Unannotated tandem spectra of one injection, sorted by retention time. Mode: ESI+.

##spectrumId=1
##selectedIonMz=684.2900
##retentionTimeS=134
Peak m/z   Abundance
=====================
110.0857   4
118.0868   2
254.0721   4
409.1668   13
410.1682   2
469.0722   2
469.1870   100
470.1844   14
470.2055   12
577.7038   2
666.2821   2
667.2388   2
668.2741   3
684.2803   2

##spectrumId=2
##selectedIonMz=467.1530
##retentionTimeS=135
Peak m/z   Abundance
=====================
110.0718   29
112.0546   28
170.0727   100
177.1027   24
198.0577   27
216.1258   24
240.0756   29
275.1059   36
288.0970   42
291.1319   31
309.1170   25
405.1678   26
406.1718   34
449.1730   80

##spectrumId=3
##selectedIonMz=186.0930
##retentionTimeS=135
Peak m/z   Abundance
=====================
65.0445    19
70.0629    40
70.0683    100
92.0509    18
93.0741    24
95.0612    25
103.0592   17
104.0236   23
109.0731   15
115.0548   33
118.0662   15
130.0699   43
137.0756   17
157.0840   18

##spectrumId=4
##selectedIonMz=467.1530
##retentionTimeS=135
Peak m/z   Abundance
=====================
74.0650    43
84.0820    47
126.0658   40
138.0702   46
170.0697   62
177.0986   75
198.0690   56
216.0743   41
288.0966   100
288.1113   96
289.1042   60
291.1306   66
353.1495   92
423.1696   51

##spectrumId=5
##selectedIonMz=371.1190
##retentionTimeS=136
Peak m/z   Abundance
=====================
120.0503   25
164.0714   16
166.0531   45
170.0774   21
170.0881   15
177.0967   15
177.1066   16
178.0542   15
192.0677   100
193.0640   19
195.1036   25
214.0793   34
245.0968   17
287.1045   30

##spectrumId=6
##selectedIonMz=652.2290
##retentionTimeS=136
Peak m/z   Abundance
=====================
121.0908   4
145.0526   3
182.0806   8
182.0910   5
292.1152   16
292.1309   4
293.1237   4
310.1292   100
311.1345   10
345.1435   4
472.1840   22
473.1896   7
608.3094   4
616.2247   4

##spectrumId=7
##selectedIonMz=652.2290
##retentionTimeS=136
Peak m/z   Abundance
=====================
166.0822   4
182.0804   16
182.0936   3
244.0978   6
282.1879   3
292.1177   14
310.1293   100
311.1260   4
311.1364   5
345.1497   4
472.1814   9
634.2354   8
635.2104   3
652.2346   4

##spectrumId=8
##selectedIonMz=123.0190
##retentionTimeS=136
Peak m/z   Abundance
=====================
51.0241    3
65.0388    6
67.0525    3
77.0394    100
78.0363    50
79.0445    8
80.0515    70
81.0568    5
81.0759    4
94.0375    3
95.0489    8
96.0518    3
96.0842    4
107.0712   6

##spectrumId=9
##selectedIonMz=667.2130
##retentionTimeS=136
Peak m/z   Abundance
=====================
118.0692   5
120.0818   6
164.0713   12
165.0551   11
182.0819   100
183.0834   3
183.0936   5
345.1440   11
345.1547   4
346.1502   3

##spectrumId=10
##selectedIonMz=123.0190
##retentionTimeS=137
Peak m/z   Abundance
=====================
51.0213    4
77.0392    100
78.0385    39
78.0476    6
79.0554    3
80.0509    45
81.0550    3
95.0495    7
106.0275   2
107.0729   4

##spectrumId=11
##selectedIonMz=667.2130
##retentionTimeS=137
Peak m/z   Abundance
=====================
118.0650   3
120.0867   4
164.0760   12
165.0501   5
165.0666   2
182.0823   100
183.0851   7
229.1232   2
241.1020   2
270.1204   4
345.1397   12
345.1549   7
508.1674   4
587.2795   3

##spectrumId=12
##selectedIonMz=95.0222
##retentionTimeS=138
Peak m/z   Abundance
=====================
50.0162    14
51.0196    4
51.0240    4
68.0466    4
77.0389    100
77.0435    25
78.0362    8
78.0431    8
80.0440    4

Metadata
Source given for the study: cover crops
Preparation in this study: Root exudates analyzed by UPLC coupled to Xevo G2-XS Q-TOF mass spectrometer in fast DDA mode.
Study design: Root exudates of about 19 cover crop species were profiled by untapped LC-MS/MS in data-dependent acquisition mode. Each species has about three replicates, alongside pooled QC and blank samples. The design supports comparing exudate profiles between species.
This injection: material: root exudate
Title: CoverCrop RootExudates LCMS/MS DDA
